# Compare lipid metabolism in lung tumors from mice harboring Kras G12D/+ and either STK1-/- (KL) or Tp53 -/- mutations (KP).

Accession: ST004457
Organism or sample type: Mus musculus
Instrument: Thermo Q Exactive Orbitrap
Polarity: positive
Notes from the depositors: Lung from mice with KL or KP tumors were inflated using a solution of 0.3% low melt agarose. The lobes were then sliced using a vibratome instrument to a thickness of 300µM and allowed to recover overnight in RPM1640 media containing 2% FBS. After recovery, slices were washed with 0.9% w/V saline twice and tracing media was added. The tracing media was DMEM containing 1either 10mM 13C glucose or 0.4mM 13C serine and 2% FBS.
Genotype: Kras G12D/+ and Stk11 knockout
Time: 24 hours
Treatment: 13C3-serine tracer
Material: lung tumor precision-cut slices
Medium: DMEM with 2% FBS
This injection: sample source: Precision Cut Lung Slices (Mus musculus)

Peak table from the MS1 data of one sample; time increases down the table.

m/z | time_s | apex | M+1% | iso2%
846.745 | 593 | 1.5e6 | - | -
818.531 | 594 | 7.3e5 | - | -
968.770 | 595 | 3.5e6 | 68 | -
768.515 | 596 | 1.9e6 | 44 | -
785.496 | 596 | 9.5e5 | 38 | -
794.533 | 597 | 3.9e6 | 48 | -
689.436 | 597 | 7.9e5 | 32 | -
684.481 | 598 | 6.6e5 | 36 | -
862.559 | 598 | 7.6e5 | 56 | -
897.512 | 599 | 6.2e5 | 47 | -
576.465 | 599 | 7.4e5 | 40 | -
606.449 | 601 | 6.8e5 | 48 | -
818.591 | 601 | 2.8e6 | 46 | -
834.585 | 601 | 2.2e6 | 51 | 14
664.603 | 603 | 1.7e6 | - | -
620.492 | 603 | 9.8e5 | 31 | -
781.521 | 603 | 7.9e5 | - | -
899.709 | 604 | 1.3e6 | 75 | -
756.553 | 605 | 3.8e6 | 46 | 13
776.570 | 605 | 2.2e6 | 18 | 8
722.533 | 605 | 1.9e6 | 42 | -
762.564 | 605 | 1.7e6 | 46 | -
759.930 | 605 | 7.8e5 | 69 | -
1540.835 | 605 | 7.4e5 | 83 | 41
510.451 | 605 | 2.4e6 | 34 | 5
862.624 | 605 | 1.5e6 | 55 | 21
809.496 | 605 | 9.1e5 | 51 | -
657.235 | 606 | 2.8e6 | 24 | 6
841.578 | 606 | 1.2e6 | - | -
826.697 | 606 | 7.7e5 | - | -
1518.852 | 606 | 6.4e5 | 73 | 48
521.456 | 607 | 5.4e6 | 35 | 7
580.433 | 607 | 2.8e6 | 34 | 8
693.470 | 607 | 1.2e6 | 37 | -
710.496 | 607 | 1.8e6 | 41 | 8
793.567 | 608 | 1.5e6 | - | -
715.452 | 609 | 1.2e6 | 35 | -
665.606 | 609 | 8.5e5 | - | -
694.501 | 610 | 3.4e6 | 40 | 10
668.634 | 610 | 1.2e6 | 52 | -
714.506 | 610 | 8.4e5 | 64 | 25
776.232 | 610 | 7.1e5 | 58 | 46
748.513 | 611 | 6.2e5 | 45 | -
844.547 | 611 | 1.3e6 | 46 | -
566.441 | 611 | 5.8e5 | 50 | -
794.531 | 612 | 4.0e6 | 46 | -
775.491 | 612 | 9.8e5 | 43 | -
804.554 | 612 | 8.4e5 | - | -
606.449 | 613 | 4.2e6 | 40 | 8
800.579 | 613 | 3.6e6 | 52 | 12
545.456 | 613 | 2.0e6 | 41 | -
734.497 | 614 | 9.4e5 | 40 | -
722.533 | 614 | 1.9e6 | 45 | -
842.530 | 615 | 1.2e6 | 51 | -
1156.739 | 615 | 6.4e5 | 72 | 23
1153.721 | 615 | 6.1e5 | 76 | 43
902.729 | 615 | 5.6e5 | - | -
731.505 | 616 | 6.6e5 | - | -
595.472 | 617 | 9.9e5 | 42 | -
889.569 | 617 | 5.7e5 | 53 | -
841.642 | 618 | 9.8e5 | 64 | 16
784.513 | 618 | 8.7e5 | 48 | -
774.526 | 618 | 7.2e5 | 48 | -
741.468 | 618 | 1.2e6 | 45 | -
736.512 | 619 | 5.2e6 | 41 | 7
719.485 | 619 | 3.0e6 | 41 | 8
571.472 | 619 | 1.3e6 | 36 | -
742.501 | 619 | 1.2e6 | 40 | 22
760.512 | 619 | 8.9e5 | 39 | -
800.532 | 619 | 6.9e5 | 42 | -
867.517 | 620 | 4.0e6 | 56 | 16
831.495 | 620 | 2.6e6 | 55 | 15
889.499 | 620 | 2.2e6 | 51 | 18
758.534 | 620 | 7.9e5 | - | -
779.505 | 620 | 6.8e5 | - | -
536.467 | 621 | 1.3e6 | 48 | -
818.531 | 621 | 1.1e6 | 42 | -
825.506 | 621 | 3.8e6 | 47 | 13
807.496 | 621 | 1.1e6 | 50 | -
775.557 | 621 | 5.9e5 | - | -
860.543 | 622 | 3.9e6 | 50 | -
830.554 | 622 | 2.7e6 | 46 | 12
843.517 | 622 | 1.5e6 | 66 | 15
865.499 | 622 | 1.0e6 | 50 | -
874.579 | 622 | 1.3e6 | - | -
590.479 | 622 | 1.2e6 | - | -
590.195 | 622 | 7.9e5 | 23 | -
819.517 | 623 | 3.7e6 | 47 | 12
783.496 | 623 | 2.9e6 | 49 | 14
750.565 | 623 | 2.3e6 | 52 | 13
841.499 | 623 | 2.3e6 | 52 | -
846.565 | 623 | 8.5e5 | 58 | -
754.502 | 624 | 1.6e6 | 55 | -
756.518 | 624 | 2.1e6 | 52 | -
547.519 | 624 | 1.2e6 | 35 | -
901.726 | 624 | 9.0e5 | - | -
788.544 | 625 | 1.9e6 | 44 | -
735.496 | 625 | 1.7e6 | 35 | -
621.487 | 625 | 1.6e6 | - | -
730.502 | 625 | 1.5e6 | 43 | -
793.501 | 625 | 1.3e6 | 42 | -
825.694 | 625 | 1.3e6 | - | -
992.740 | 625 | 1.1e6 | 63 | 22
795.726 | 625 | 6.5e5 | 31 | -
753.506 | 625 | 3.1e6 | - | -
810.528 | 625 | 1.7e6 | 49 | -
535.472 | 625 | 1.1e6 | 26 | -
901.543 | 625 | 9.1e5 | 49 | -
729.544 | 626 | 1.4e6 | 39 | -
771.517 | 626 | 1.4e6 | - | -
540.503 | 626 | 5.9e6 | 36 | 7
840.574 | 626 | 4.9e6 | 50 | -
854.554 | 626 | 8.6e5 | 50 | -
622.491 | 626 | 6.4e5 | - | -
767.483 | 627 | 3.0e6 | 45 | -
632.465 | 627 | 2.8e6 | 36 | 6
673.528 | 627 | 1.9e6 | 39 | 12
725.512 | 627 | 1.1e6 | 37 | -
864.575 | 627 | 9.4e5 | - | -
721.501 | 627 | 8.2e5 | 49 | -
685.480 | 627 | 7.5e5 | 48 | -
658.525 | 627 | 1.0e6 | 52 | -
796.516 | 627 | 8.1e5 | - | -
874.544 | 628 | 5.9e6 | 48 | -
792.575 | 628 | 5.1e6 | 45 | 12
857.517 | 628 | 4.5e6 | 52 | -
776.580 | 628 | 4.2e6 | 45 | -
846.548 | 628 | 1.9e6 | 53 | -
760.586 | 628 | 6.5e5 | 46 | -
1225.742 | 628 | 6.4e5 | 74 | -
770.532 | 629 | 1.5e6 | 42 | -
851.522 | 629 | 1.4e6 | 43 | -
794.723 | 629 | 1.3e6 | - | -
879.499 | 629 | 1.2e6 | 50 | -
887.564 | 629 | 9.1e5 | 25 | 54
869.534 | 629 | 6.6e5 | 33 | -
784.549 | 629 | 5.8e5 | - | -
833.517 | 629 | 9.1e5 | - | -
642.530 | 630 | 1.0e6 | 45 | -
924.559 | 630 | 7.6e5 | 55 | -
881.517 | 630 | 5.7e5 | - | -
664.514 | 631 | 8.0e5 | 49 | -
850.543 | 631 | 7.9e5 | 59 | -
594.449 | 631 | 5.8e5 | 36 | -
780.517 | 632 | 2.4e6 | 49 | -
859.529 | 632 | 8.1e5 | - | -
717.467 | 632 | 4.8e6 | 42 | 6
1389.964 | 632 | 1.6e6 | 75 | 37
1411.946 | 632 | 1.0e6 | 96 | 38
827.522 | 632 | 6.1e5 | - | -
1439.979 | 633 | 7.0e5 | 96 | -
862.560 | 633 | 9.9e5 | 56 | -
671.503 | 633 | 8.0e5 | 60 | -
798.527 | 633 | 7.0e5 | - | -
804.553 | 634 | 1.8e6 | 51 | -
1464.983 | 634 | 6.2e5 | - | -
809.517 | 634 | 4.9e6 | 44 | 12
826.543 | 634 | 4.0e6 | 47 | 12
791.483 | 634 | 1.7e6 | 47 | -
680.522 | 634 | 1.5e6 | 36 | -
566.454 | 634 | 1.2e6 | 35 | -
623.385 | 634 | 9.2e5 | 56 | -
831.499 | 634 | 8.4e5 | 52 | -
724.536 | 634 | 6.2e5 | - | -
795.517 | 635 | 5.6e6 | 45 | 12
759.495 | 635 | 4.0e6 | 49 | 14
794.532 | 635 | 3.1e6 | 46 | 81
720.517 | 635 | 1.9e6 | 43 | -
647.503 | 635 | 1.8e6 | 54 | -
561.487 | 635 | 1.6e6 | 42 | -
817.499 | 636 | 1.5e6 | 53 | -
837.546 | 636 | 2.3e6 | - | -
753.506 | 636 | 1.9e6 | 44 | -
758.569 | 636 | 1.3e6 | - | -
819.517 | 636 | 9.2e5 | - | -
843.515 | 636 | 8.3e5 | 46 | -
684.541 | 636 | 6.3e5 | - | -
711.495 | 637 | 3.3e6 | 34 | 10
747.516 | 637 | 3.2e6 | 40 | 8
729.506 | 637 | 2.9e6 | 42 | 9
764.543 | 637 | 1.3e6 | - | -
735.563 | 637 | 1.1e6 | 49 | -
750.527 | 637 | 8.9e5 | 52 | -
739.510 | 637 | 6.8e5 | - | -
793.499 | 637 | 2.7e6 | 45 | -
781.556 | 637 | 1.6e6 | - | -
806.569 | 638 | 3.2e6 | 50 | -
744.516 | 638 | 1.0e6 | - | -
592.470 | 638 | 5.7e5 | - | -
780.552 | 639 | 4.0e6 | - | -
762.506 | 639 | 3.3e6 | 48 | -
784.585 | 639 | 2.8e6 | 45 | 13
1513.992 | 639 | 1.0e6 | 82 | 87
1463.977 | 639 | 4.2e6 | 81 | 40
1492.010 | 639 | 2.2e6 | 77 | 47
759.457 | 639 | 7.6e5 | 53 | -
625.422 | 639 | 5.9e5 | - | -
1459.023 | 640 | 1.9e6 | 101 | 54
756.552 | 640 | 1.0e6 | 63 | -
608.464 | 641 | 3.5e6 | 32 | -
